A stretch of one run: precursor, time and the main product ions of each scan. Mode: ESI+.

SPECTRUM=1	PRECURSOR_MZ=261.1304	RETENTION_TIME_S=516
peak,m/z,rel. int.
1,231.0333,9
2,242.1711,6
3,242.8560,5
4,261.1305,100

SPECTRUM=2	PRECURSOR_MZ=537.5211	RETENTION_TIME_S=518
peak,m/z,rel. int.
1,99.1177,4
2,123.9439,4
3,144.9414,4
4,189.1648,5
5,203.1226,4
6,211.9610,6
7,225.0406,5
8,253.2371,5
9,254.2547,4
10,256.2560,4
11,264.2758,4
12,281.2930,17
13,282.2802,100
14,283.2807,41
15,284.2881,10
16,284.3336,4
17,293.9085,4
18,299.3096,20
19,310.3140,6
20,349.2306,4
21,355.0734,8
22,535.3514,5

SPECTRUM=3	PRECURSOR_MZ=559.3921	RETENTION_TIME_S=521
peak,m/z,rel. int.
1,81.0313,55
2,95.0880,62
3,101.0614,98
4,141.0347,82
5,184.8890,60
6,192.8992,53
7,233.1719,65
8,305.2133,60
9,319.2189,55
10,323.2496,75
11,338.2419,98
12,359.8189,80
13,393.1859,62
14,409.1286,65
15,511.3639,68
16,515.3349,55
17,517.3322,60
18,550.8149,60
19,556.3558,82
20,556.5490,95
21,557.3731,100
22,557.5369,78

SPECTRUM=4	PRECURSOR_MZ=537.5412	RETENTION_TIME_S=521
peak,m/z,rel. int.
1,87.0447,17
2,170.0860,6
3,175.1433,6
4,176.1371,5
5,242.2876,5
6,251.0457,6
7,271.2741,7
8,281.2953,30
9,282.2790,100
10,283.2849,34
11,284.8164,6
12,285.0017,6
13,299.3051,26
14,309.2203,9
15,339.1614,6
16,371.1509,5
17,372.0822,7
18,400.3194,6
19,418.3111,5
20,452.9098,6
21,522.4935,5
22,537.5372,72

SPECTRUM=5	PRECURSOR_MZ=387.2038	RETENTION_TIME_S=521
peak,m/z,rel. int.
1,89.0602,9
2,91.0561,10
3,105.0678,9
4,163.1101,7
5,201.0947,8
6,207.0346,6
7,216.1234,6
8,223.0694,5
9,225.0485,9
10,250.9978,7
11,254.1043,6
12,267.2958,13
13,339.3408,8
14,341.1654,10
15,344.1215,7
16,385.2590,18
17,385.2826,20
18,387.2056,100

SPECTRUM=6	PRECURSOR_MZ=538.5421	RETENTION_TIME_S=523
peak,m/z,rel. int.
1,87.0442,16
2,101.0973,7
3,131.0834,4
4,145.0870,5
5,186.1268,5
6,203.1077,4
7,214.9863,5
8,240.8817,5
9,256.2610,7
10,264.2698,5
11,281.2926,11
12,282.2800,100
13,283.2808,40
14,284.2881,11
15,299.3087,21
16,307.1047,5
17,311.3148,5
18,366.7648,6
19,476.2375,5
20,535.4456,4
21,536.6129,7
22,538.5394,30

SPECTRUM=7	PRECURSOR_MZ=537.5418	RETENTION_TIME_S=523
peak,m/z,rel. int.
1,87.0436,5
2,203.1139,3
3,204.1532,4
4,207.0319,5
5,223.0503,3
6,223.0680,4
7,255.2467,3
8,281.2964,10
9,282.2313,3
10,282.2792,100
11,283.2815,19
12,284.8176,3
13,296.9375,3
14,299.3074,13
15,300.2823,3
16,300.3188,7
17,301.3080,3
18,355.2340,4
19,475.2873,5
20,482.7914,3
21,522.7499,3
22,535.5233,3

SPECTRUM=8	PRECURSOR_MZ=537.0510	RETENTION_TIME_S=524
peak,m/z,rel. int.
1,87.0417,4
2,99.0860,6
3,114.8882,4
4,115.0812,7
5,117.0915,4
6,137.0908,6
7,141.9561,4
8,186.1249,9
9,233.1706,6
10,256.2633,7
11,281.2966,26
12,282.2792,100
13,283.2821,31
14,299.3018,12
15,300.3145,4
16,372.0944,7
17,374.0860,5
18,397.0763,4
19,472.0849,4
20,501.7127,5
21,534.3813,5
22,535.0699,4

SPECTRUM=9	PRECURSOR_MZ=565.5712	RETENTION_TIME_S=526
peak,m/z,rel. int.
1,85.1007,5
2,87.0457,5
3,245.1736,7
4,266.2860,5
5,281.2946,14
6,282.2801,34
7,283.2814,9
8,283.7755,5
9,291.2277,10
10,299.3066,21
11,300.3107,7
12,309.3318,7
13,310.3125,57
14,311.3132,12
15,327.3351,5
16,328.3383,7
17,400.2531,7
18,529.3413,6
19,547.5699,5
20,562.3370,10
21,563.3736,10
22,565.5693,100

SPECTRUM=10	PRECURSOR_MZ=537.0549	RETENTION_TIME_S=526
peak,m/z,rel. int.
1,87.0495,7
2,117.0909,14
3,146.1128,6
4,159.1141,6
5,186.1273,11
6,195.1532,5
7,195.7965,6
8,215.1557,8
9,233.1808,12
10,266.9918,4
11,280.2616,6
12,281.2932,37
13,281.9511,4
14,282.2802,100
15,283.2831,33
16,299.3043,21
17,349.2187,7
18,355.1911,5
19,371.1602,7
20,373.1045,6
21,418.9460,6
22,421.2309,5

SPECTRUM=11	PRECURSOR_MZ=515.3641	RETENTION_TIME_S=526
peak,m/z,rel. int.
1,157.1173,7
2,185.9427,8
3,235.2372,6
4,256.2639,7
5,257.2667,10
6,271.1516,9
7,279.2240,7
8,283.2653,30
9,290.8285,6
10,307.1094,6
11,348.1153,8
12,372.2233,12
13,372.9734,8
14,403.9526,7
15,496.3543,8
16,512.3087,8
17,512.5046,53
18,513.2945,5
19,513.3877,15
20,513.5256,6
21,515.3573,100

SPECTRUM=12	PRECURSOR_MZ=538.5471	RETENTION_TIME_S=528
peak,m/z,rel. int.
1,87.0429,6
2,117.0898,12
3,127.1101,4
4,148.0868,4
5,158.1332,6
6,175.1356,5
7,186.1229,5
8,240.8757,6
9,256.2652,8
10,281.2989,9
11,282.2763,100
12,283.2851,17
13,284.2945,4
14,285.9902,3
15,299.3035,25
16,300.9783,3
17,311.2957,3
18,313.1961,4
19,335.1810,4
20,377.1283,3
21,455.7407,4
22,536.4677,4

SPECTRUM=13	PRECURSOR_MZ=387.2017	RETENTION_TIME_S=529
peak,m/z,rel. int.
1,89.0579,6
2,125.1327,8
3,135.1140,10
4,149.0417,10
5,171.1557,8
6,177.1095,6
7,212.0625,7
8,220.1317,8
9,251.0060,5
10,268.1365,11
11,283.1553,10
12,296.3375,8
13,323.3291,6
14,326.0610,9
15,329.1753,7
16,339.3448,6
17,340.3420,7
18,341.1963,5
19,385.2528,18
20,385.2916,16
21,385.3273,10
22,387.1969,100

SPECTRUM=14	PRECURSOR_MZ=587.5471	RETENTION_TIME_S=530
peak,m/z,rel. int.
1,153.0573,7
2,159.0774,7
3,187.0060,8
4,203.1345,9
5,204.9791,6
6,211.1397,9
7,234.1915,10
8,243.1181,6
9,246.9254,11
10,247.9796,7
11,254.9229,6
12,311.9461,6
13,332.9304,7
14,391.9723,9
15,411.9771,7
16,469.3098,8
17,475.9960,18
18,558.0215,100
19,559.0183,16
20,585.0657,9
21,585.9198,7
22,587.5529,54

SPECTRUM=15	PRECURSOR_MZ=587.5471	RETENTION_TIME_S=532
peak,m/z,rel. int.
1,95.0918,8
2,123.0971,9
3,125.9900,9
4,173.0790,7
5,188.9657,7
6,203.1298,7
7,228.9138,7
8,251.9081,8
9,264.2767,7
10,266.9778,10
11,284.8105,7
12,311.9466,7
13,351.9618,7
14,359.7294,7
15,475.9997,16
16,558.0198,45
17,559.0438,8
18,571.3314,8
19,585.0715,10
20,585.4197,12
21,585.5495,11
22,587.5526,100

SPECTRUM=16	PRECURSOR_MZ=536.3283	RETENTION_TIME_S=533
peak,m/z,rel. int.
1,124.0587,6
2,209.1299,5
3,226.0515,5
4,239.1137,6
5,244.1658,6
6,256.2466,6
7,256.2767,7
8,258.0592,5
9,271.2548,5
10,281.2925,19
11,282.2798,100
12,283.2851,11
13,284.1227,5
14,299.3029,16
15,300.3054,6
16,307.1041,6
17,309.1084,14
18,365.1652,21
19,366.1571,7
20,422.2442,5
21,477.2905,12
22,499.2684,8

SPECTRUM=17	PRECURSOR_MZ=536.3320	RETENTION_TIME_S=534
peak,m/z,rel. int.
1,87.0424,7
2,123.0510,7
3,127.9342,8
4,159.1236,6
5,198.8591,6
6,208.0364,6
7,211.0922,6
8,235.1259,5
9,254.2423,6
10,281.2945,39
11,282.2799,100
12,283.2849,19
13,299.0679,5
14,299.3065,24
15,299.3469,7
16,310.0973,7
17,312.3384,5
18,365.1678,13
19,367.1767,6
20,371.1654,7
21,477.2951,24
22,478.3018,8

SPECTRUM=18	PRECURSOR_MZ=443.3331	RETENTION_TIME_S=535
peak,m/z,rel. int.
1,107.9633,13
2,125.1306,12
3,162.9121,7
4,244.8418,7
5,259.0761,9
6,280.8761,7
7,388.2100,16
8,389.2950,12
9,391.1059,10
10,423.3056,14
11,439.7104,14
12,441.2159,7
13,441.3782,13
14,443.3318,100

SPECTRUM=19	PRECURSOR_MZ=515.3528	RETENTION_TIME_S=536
peak,m/z,rel. int.
1,90.9805,9
2,117.0896,8
3,119.0831,7
4,163.1486,9
5,186.9434,6
6,190.9004,8
7,215.1811,7
8,256.2665,19
9,261.2243,7
10,262.8407,7
11,287.9019,10
12,309.1838,7
13,443.1324,6
14,472.1026,7
15,494.3076,6
16,496.4618,6
17,512.4166,5
18,512.4973,11
19,513.4018,5
20,513.5107,5
21,515.3558,100

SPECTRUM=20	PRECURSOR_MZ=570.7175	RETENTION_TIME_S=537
peak,m/z,rel. int.
1,236.1031,4
2,264.0991,4
3,282.2797,35
4,283.2831,50
5,284.2837,31
6,299.3142,7
7,300.3083,16
8,301.3135,4
9,309.3209,6
10,310.3137,44
11,311.3132,56
12,312.3172,34
13,313.3220,6
14,328.3358,6
15,329.3248,4
16,479.1831,4
17,490.0044,4
18,566.5618,7
19,567.5020,6
20,567.5731,100
21,568.5714,46
22,570.7139,7

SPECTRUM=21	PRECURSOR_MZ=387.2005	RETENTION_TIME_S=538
peak,m/z,rel. int.
1,118.0940,6
2,161.0972,8
3,168.1502,9
4,191.1811,11
5,203.1420,11
6,246.9705,8
7,268.1037,5
8,285.1324,6
9,339.3308,6
10,341.1935,29
11,347.1667,7
12,383.3751,7
13,384.9079,7
14,385.2600,27
15,387.1998,100

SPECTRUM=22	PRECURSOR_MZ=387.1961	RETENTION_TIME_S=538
peak,m/z,rel. int.
1,121.1043,6
2,124.0762,7
3,133.0996,8
4,250.9944,5
5,263.0741,6
6,267.0246,6
7,267.1940,8
8,341.1922,5
9,371.2220,5
10,371.3130,7
11,385.1899,5
12,385.2586,44
13,385.3441,17
14,387.2002,100

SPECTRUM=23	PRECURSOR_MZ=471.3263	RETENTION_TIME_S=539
peak,m/z,rel. int.
1,135.0207,6
2,171.0846,5
3,172.1155,4
4,177.1652,7
5,258.2274,6
6,323.8147,7
7,391.1343,5
8,453.0587,10
9,465.8222,5
10,469.3057,6
11,471.3251,100

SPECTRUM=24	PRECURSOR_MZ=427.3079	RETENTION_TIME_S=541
peak,m/z,rel. int.
1,137.1320,6
2,166.1033,5
3,187.1119,6
4,189.1772,9
5,231.0844,7
6,257.9413,7
7,260.8302,7
8,267.0587,6
9,336.3121,6
10,392.3825,6
11,425.3001,4
12,425.4079,6
13,427.3065,100

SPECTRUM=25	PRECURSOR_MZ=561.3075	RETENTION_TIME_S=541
peak,m/z,rel. int.
1,281.2951,12
2,282.2793,100
3,283.2813,3
4,299.3055,12
5,309.3262,14
6,310.3107,97
7,311.3141,6
8,327.3371,12
9,559.5168,1

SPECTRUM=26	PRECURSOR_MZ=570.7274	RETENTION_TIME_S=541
peak,m/z,rel. int.
1,117.0927,4
2,281.2978,4
3,282.2829,38
4,283.2843,66
5,284.2850,40
6,285.2888,6
7,299.3060,4
8,300.2636,3
9,300.3107,16
10,301.3114,4
11,309.3253,9
12,310.3110,26
13,311.3146,67
14,312.3146,37
15,313.3184,6
16,327.3374,6
17,328.3392,10
18,329.3445,12
19,567.4848,4
20,567.5730,100
21,568.5775,26
22,570.7194,6

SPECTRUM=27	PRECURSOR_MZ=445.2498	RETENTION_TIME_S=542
peak,m/z,rel. int.
1,107.9668,14
2,225.0428,13
3,229.0166,12
4,325.2480,19
5,341.1956,26
6,354.1888,12
7,355.0923,22
8,360.0328,15
9,443.2585,19
10,443.3351,100

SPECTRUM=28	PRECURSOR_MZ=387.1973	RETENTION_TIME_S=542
peak,m/z,rel. int.
1,95.0835,9
2,135.0759,11
3,171.0128,9
4,210.1149,9
5,262.2633,7
6,301.1205,12
7,321.0923,7
8,321.8816,6
9,323.3157,10
10,328.2815,5
11,360.2093,6
12,371.3647,10
13,374.9123,6
14,385.1822,6
15,385.2576,34
16,385.3274,11
17,387.1982,100

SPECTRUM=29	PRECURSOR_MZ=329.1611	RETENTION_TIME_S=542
peak,m/z,rel. int.
1,101.0614,100
2,140.0062,67
3,274.1866,61
4,283.1657,86
5,283.2574,69
6,284.1794,67
7,286.9766,81
8,308.9000,56
9,309.2783,47
10,327.1441,67
11,327.2117,83
12,327.3314,61

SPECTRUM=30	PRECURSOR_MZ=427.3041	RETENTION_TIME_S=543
peak,m/z,rel. int.
1,90.9751,4
2,150.0993,7
3,163.1147,5
4,173.0952,4
5,196.1688,5
6,211.0832,5
7,231.2069,4
8,285.8193,5
9,297.2188,4
10,333.1567,4
11,336.3221,6
12,379.3168,5
13,408.3704,4
14,410.3469,5
15,412.2298,5
16,424.4466,7
17,424.8188,4
18,425.2200,6
19,427.3059,100

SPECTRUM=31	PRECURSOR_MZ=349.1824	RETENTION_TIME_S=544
peak,m/z,rel. int.
1,89.0600,6
2,113.0607,11
3,154.0496,12
4,177.1661,8
5,181.9468,9
6,185.0997,5
7,191.1372,12
8,195.1170,7
9,221.1912,8
10,332.2032,5
11,347.1629,12
12,347.2329,5
13,349.1848,100

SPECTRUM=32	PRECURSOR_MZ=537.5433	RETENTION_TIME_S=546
peak,m/z,rel. int.
1,87.0466,3
2,175.1453,3
3,225.0439,3
4,256.2648,9
5,281.2971,20
6,282.2097,4
7,282.2438,4
8,282.2805,100
9,283.2541,3
10,283.2802,17
11,284.2924,3
12,285.8151,3
13,299.3048,19
14,300.3131,6
15,302.2135,4
16,311.2892,3
17,330.1076,3
18,356.0613,3
19,372.1096,4
20,490.1980,3
21,492.8574,4
22,523.4264,4

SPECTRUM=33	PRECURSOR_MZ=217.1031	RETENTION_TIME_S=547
peak,m/z,rel. int.
1,111.1077,7
2,215.0952,9
3,217.1047,100

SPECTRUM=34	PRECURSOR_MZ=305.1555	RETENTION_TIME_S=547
peak,m/z,rel. int.
1,80.9459,7
2,99.0829,9
3,121.0408,7
4,123.0429,8
5,159.1220,7
6,260.2023,5
7,262.8335,13
8,263.8387,7
9,266.7916,5
10,303.2846,10
11,305.1547,100

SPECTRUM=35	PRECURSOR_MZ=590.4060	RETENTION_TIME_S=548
peak,m/z,rel. int.
1,310.3112,1
2,587.5479,100
3,588.3885,1
4,588.5530,50
5,588.8517,1
6,590.4036,3

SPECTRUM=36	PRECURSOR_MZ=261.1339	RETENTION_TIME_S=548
peak,m/z,rel. int.
1,110.0247,9
2,175.0517,7
3,220.1645,6
4,259.1133,7
5,261.1305,100

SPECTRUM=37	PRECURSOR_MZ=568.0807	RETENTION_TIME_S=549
peak,m/z,rel. int.
1,281.2949,14
2,282.2796,100
3,283.2828,21
4,284.2866,3
5,299.3068,18
6,300.3084,5
7,309.3279,15
8,310.3108,94
9,311.3147,26
10,312.3182,3
11,327.3360,16
12,328.3398,5
13,565.4546,1
14,565.5657,74
15,566.5703,33

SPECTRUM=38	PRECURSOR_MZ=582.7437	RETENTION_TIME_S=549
peak,m/z,rel. int.
1,101.0975,27
2,117.0922,76
3,157.1045,25
4,186.1258,47
5,215.1414,45
6,247.0484,32
7,254.9301,52
8,266.2823,27
9,267.8466,27
10,281.3023,33
11,285.9511,27
12,296.2579,33
13,299.3099,35
14,311.9441,26
15,317.6764,33
16,327.3362,32
17,349.2502,31
18,541.0168,27
19,558.0178,100
20,559.3676,59
21,579.5479,89
22,580.5395,38

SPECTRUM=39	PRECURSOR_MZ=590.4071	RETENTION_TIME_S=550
peak,m/z,rel. int.
1,115.0736,1
2,175.1356,1
3,186.1250,1
4,310.3070,2
5,587.4082,1
6,587.5485,100
7,588.5521,60
8,590.4050,5

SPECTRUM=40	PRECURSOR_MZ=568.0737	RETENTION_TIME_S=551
peak,m/z,rel. int.
1,281.2942,16
2,282.2796,100
3,283.2830,22
4,284.2850,2
5,299.3051,19
6,300.3091,4
7,309.3281,16
8,310.3109,99
9,311.3136,23
10,312.3159,4
11,327.3364,18
12,328.3401,5
13,565.5668,74
14,566.5706,42

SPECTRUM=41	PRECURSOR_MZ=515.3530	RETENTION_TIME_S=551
peak,m/z,rel. int.
1,143.1024,7
2,159.0845,6
3,181.9503,8
4,186.0770,7
5,190.8948,19
6,195.0015,11
7,225.0390,5
8,256.2651,5
9,283.2625,5
10,284.2682,13
11,284.8116,6
12,312.2914,5
13,342.6825,5
14,346.7798,5
15,358.8092,8
16,395.1756,8
17,438.2052,6
18,468.3461,6
19,469.3051,8
20,512.5217,11
21,513.5079,10
22,515.3532,100

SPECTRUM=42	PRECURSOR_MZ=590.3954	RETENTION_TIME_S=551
peak,m/z,rel. int.
1,175.1335,1
2,587.1603,1
3,587.5487,100
4,588.4439,2
5,588.5538,49

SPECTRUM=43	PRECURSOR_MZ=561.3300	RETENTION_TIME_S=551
peak,m/z,rel. int.
1,281.2940,12
2,282.2798,100
3,283.2852,4
4,299.3056,17
5,309.3285,12
6,310.3105,100
7,311.3141,2
8,327.3372,15
9,515.3114,1
10,559.3835,5
11,559.5258,3
12,561.3242,7

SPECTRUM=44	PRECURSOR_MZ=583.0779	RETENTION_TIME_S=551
peak,m/z,rel. int.
1,81.0286,15
2,82.9454,15
3,99.0801,13
4,117.0902,51
5,146.1081,14
6,157.1104,19
7,175.1394,14
8,210.9224,21
9,215.1461,25
10,227.9154,14
11,246.9195,17
12,256.1637,16
13,267.2223,20
14,280.2683,14
15,282.2812,14
16,283.2773,27
17,293.1896,24
18,418.7936,22
19,554.8755,17
20,558.0226,100
21,564.5378,15
22,580.5438,18

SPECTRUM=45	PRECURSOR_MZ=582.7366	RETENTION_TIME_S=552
peak,m/z,rel. int.
1,79.0549,29
2,81.0303,58
3,87.0463,38
4,175.1350,42
5,177.1120,33
6,225.9337,43
7,229.1389,38
8,244.1658,50
9,248.8616,44
10,283.2788,34
11,283.7036,33
12,302.2158,30
13,310.3225,30
14,341.2767,32
15,369.7583,31
16,380.7557,35
17,391.9728,30
18,393.9780,30
19,448.3075,43
20,455.9911,30
21,558.0125,70
22,579.5491,100

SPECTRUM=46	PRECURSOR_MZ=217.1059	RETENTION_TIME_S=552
peak,m/z,rel. int.
1,122.0651,5
2,161.0885,8
3,170.1553,7
4,181.1281,10
5,188.1044,6
6,204.9842,9
7,205.0750,5
8,217.1026,100

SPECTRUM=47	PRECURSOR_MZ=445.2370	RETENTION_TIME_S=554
peak,m/z,rel. int.
1,107.9611,6
2,110.1003,8
3,149.0576,6
4,164.0718,6
5,167.0342,9
6,191.1084,6
7,274.8373,6
8,284.9545,7
9,293.0433,7
10,303.1615,5
11,341.0225,5
12,359.0326,11
13,369.6662,6
14,389.2903,4
15,398.1031,8
16,399.2364,31
17,440.7211,4
18,443.2337,4
19,443.3023,20
20,443.3378,35
21,445.2423,100

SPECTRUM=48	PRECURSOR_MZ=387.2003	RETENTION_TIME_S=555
peak,m/z,rel. int.
1,80.9485,6
2,97.0637,5
3,133.0477,4
4,157.1072,6
5,178.1206,4
6,207.0410,6
7,223.0627,5
8,244.1280,5
9,257.2208,3
10,281.3023,4
11,282.8162,3
12,325.2826,4
13,326.1572,4
14,339.3505,3
15,341.1899,18
16,342.1985,4
17,342.7371,4
18,343.7796,4
19,384.8816,3
20,385.2563,30
21,385.3040,12
22,387.1988,100

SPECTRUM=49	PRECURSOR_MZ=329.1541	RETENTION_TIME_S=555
peak,m/z,rel. int.
1,85.0651,8
2,97.1012,5
3,98.9854,16
4,125.0938,5
5,135.1165,5
6,158.9691,8
7,162.9086,8
8,171.0842,8
9,207.1288,7
10,237.1443,5
11,247.2382,6
12,248.8562,9
13,258.0229,8
14,267.0013,6
15,267.1346,6
16,270.0167,6
17,283.1419,9
18,311.3156,8
19,314.0889,7
20,327.2390,6
21,327.3215,6
22,329.1557,100

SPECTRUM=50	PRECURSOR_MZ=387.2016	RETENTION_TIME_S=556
peak,m/z,rel. int.
1,136.0413,7
2,137.0078,4
3,140.0682,6
4,143.9623,4
5,156.1405,8
6,194.1261,5
7,209.1308,6
8,223.0601,5
9,295.1678,10
10,316.1269,6
11,317.9633,5
12,319.3494,4
13,340.3475,4
14,341.1913,15
15,342.1879,10
16,369.4004,8
17,379.0320,9
18,382.2596,8
19,385.1725,4
20,385.2560,40
21,387.1996,100

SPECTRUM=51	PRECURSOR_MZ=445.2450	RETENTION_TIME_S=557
peak,m/z,rel. int.
1,117.0881,4
2,140.0703,3
3,150.0251,3
4,159.9706,5
5,163.1123,2
6,201.1534,4
7,221.1937,3
8,305.0749,3
9,326.9395,3
10,338.3446,3
11,341.2768,3
12,401.2364,3
13,408.4261,2
14,417.3771,3
15,429.0858,3
16,429.2440,3
17,432.7989,3
18,438.1145,3
19,443.0963,3
20,443.2135,3
21,443.3352,43
22,445.2403,100

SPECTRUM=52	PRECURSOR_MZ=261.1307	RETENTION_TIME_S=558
peak,m/z,rel. int.
1,83.0653,5
2,123.0482,4
3,155.1072,4
4,162.1001,4
5,175.0631,5
6,231.0298,10
7,233.1308,3
8,246.0472,3
9,259.1165,3
10,261.1302,100

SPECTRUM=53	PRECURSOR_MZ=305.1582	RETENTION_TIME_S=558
peak,m/z,rel. int.
1,87.0459,7
2,91.0559,6
3,227.1203,6
4,266.1066,5
5,272.1428,5
6,303.1047,9
7,303.1483,13
8,303.2944,6
9,305.1555,100

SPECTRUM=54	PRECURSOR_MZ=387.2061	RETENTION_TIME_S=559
peak,m/z,rel. int.
1,165.0896,20
2,272.1608,18
3,281.1651,29
4,311.2216,16
5,327.6936,18
6,333.8017,17
7,339.3503,24
8,341.1895,14
9,342.1908,33
10,370.2360,14
11,371.2248,13
12,372.2390,14
13,385.1201,14
14,385.1629,14
15,385.2578,100
16,385.2923,40
17,385.3493,20

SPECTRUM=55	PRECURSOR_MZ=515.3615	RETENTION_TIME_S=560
peak,m/z,rel. int.
1,81.0309,5
2,89.0626,7
3,90.9747,11
4,133.0876,6
5,140.0656,5
6,144.0945,5
7,181.8826,5
8,190.9036,11
9,205.1070,5
10,227.2157,7
11,256.2671,14
12,290.8319,9
13,293.2244,9
14,305.3206,5
15,371.2216,6
16,411.2628,6
17,463.1964,6
18,512.5032,17
19,513.3189,7
20,513.4334,6
21,513.5125,8
22,515.3601,100

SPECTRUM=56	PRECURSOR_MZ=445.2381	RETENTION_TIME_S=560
peak,m/z,rel. int.
1,137.0596,9
2,176.0389,9
3,189.0921,13
4,194.1785,9
5,203.1746,8
6,254.0439,7
7,265.1913,5
8,285.1361,10
9,298.2049,5
10,341.2004,13
11,399.1906,6
12,399.2381,22
13,400.1238,10
14,428.2282,5
15,442.5286,5
16,443.0467,13
17,443.3299,39
18,445.2430,100

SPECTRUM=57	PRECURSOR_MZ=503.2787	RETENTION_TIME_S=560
peak,m/z,rel. int.
1,159.9684,4
2,305.1494,5
3,388.2856,7
4,457.2802,6
5,458.2718,7
6,479.8226,4
7,501.0458,4
8,501.3111,4
9,501.3453,11
10,503.2841,100

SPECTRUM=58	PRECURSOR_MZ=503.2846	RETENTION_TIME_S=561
peak,m/z,rel. int.
1,133.1016,4
2,168.0700,4
3,177.1400,4
4,231.0795,3
5,237.9966,5
6,246.9962,3
7,286.0944,7
8,303.9765,3
9,363.3026,3
10,389.3398,4
11,413.2633,3
12,421.2126,4
13,436.1217,5
14,457.2766,3
15,477.4077,4
16,480.0217,3
17,500.4050,4
18,501.2950,3
19,501.3363,8
20,501.3622,11
21,501.4716,4
22,503.2838,100

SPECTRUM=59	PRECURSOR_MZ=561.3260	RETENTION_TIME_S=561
peak,m/z,rel. int.
1,117.0915,3
2,173.1594,2
3,183.0644,1
4,203.1390,2
5,268.0396,1
6,281.2943,16
7,282.2791,100
8,283.2812,7
9,299.3067,10
10,309.2221,1
11,309.3238,7
12,310.3117,84
13,311.3127,5
14,327.2880,2
15,327.3393,7
16,473.2488,1
17,515.3172,3
18,516.3220,1
19,524.3422,2
20,559.3825,18
21,559.5279,5
22,561.3232,21

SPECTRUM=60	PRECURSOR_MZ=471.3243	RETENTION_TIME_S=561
peak,m/z,rel. int.
1,127.0878,5
2,153.0060,5
3,173.1288,5
4,174.0531,4
5,192.9855,5
6,222.1317,3
7,240.8829,4
8,274.1868,4
9,280.1349,4
10,294.0218,6
11,406.2857,4
12,409.1020,3
13,430.9199,6
14,451.3643,3
15,455.2766,4
16,465.2249,3
17,468.2681,4
18,468.3546,6
19,469.2154,5
20,469.3926,3
21,469.4374,3
22,471.3292,100

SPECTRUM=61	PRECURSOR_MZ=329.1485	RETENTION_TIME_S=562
peak,m/z,rel. int.
1,80.9514,63
2,85.0652,45
3,89.0589,53
4,95.0876,51
5,121.1080,65
6,123.1195,43
7,124.0900,49
8,137.0590,43
9,149.1274,57
10,162.9092,65
11,165.1145,100
12,269.0851,41
13,271.2818,43
14,282.2899,69
15,283.1516,69
16,283.2789,43
17,327.2594,41
18,327.3344,33

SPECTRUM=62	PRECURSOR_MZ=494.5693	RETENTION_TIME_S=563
peak,m/z,rel. int.
1,90.9776,51
2,103.0365,55
3,121.0978,44
4,162.9059,47
5,175.1513,55
6,256.2621,49
7,282.2853,56
8,283.1700,58
9,284.8103,60
10,297.1655,40
11,306.1882,42
12,323.1055,36
13,325.1711,47
14,327.1116,42
15,435.2589,38
16,436.3780,38
17,437.2229,67
18,450.9990,49
19,465.1281,47
20,474.2809,38
21,491.4208,45
22,492.5412,100

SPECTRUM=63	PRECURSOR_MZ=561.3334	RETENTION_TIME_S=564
peak,m/z,rel. int.
1,86.9772,2
2,90.9748,3
3,117.0897,2
4,155.0862,2
5,279.0056,2
6,281.2930,11
7,282.2787,71
8,283.2827,4
9,299.3124,12
10,309.3282,12
11,310.3102,100
12,311.3139,3
13,327.3335,11
14,329.3679,2
15,367.1810,2
16,458.4148,2
17,515.3109,2
18,516.3240,2
19,536.3502,2
20,558.4997,2
21,559.3782,27
22,559.5102,17

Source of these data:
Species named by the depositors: Homo sapiens
MS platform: maXis
Study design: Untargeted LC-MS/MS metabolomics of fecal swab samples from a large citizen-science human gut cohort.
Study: AmericanGut3K dataset
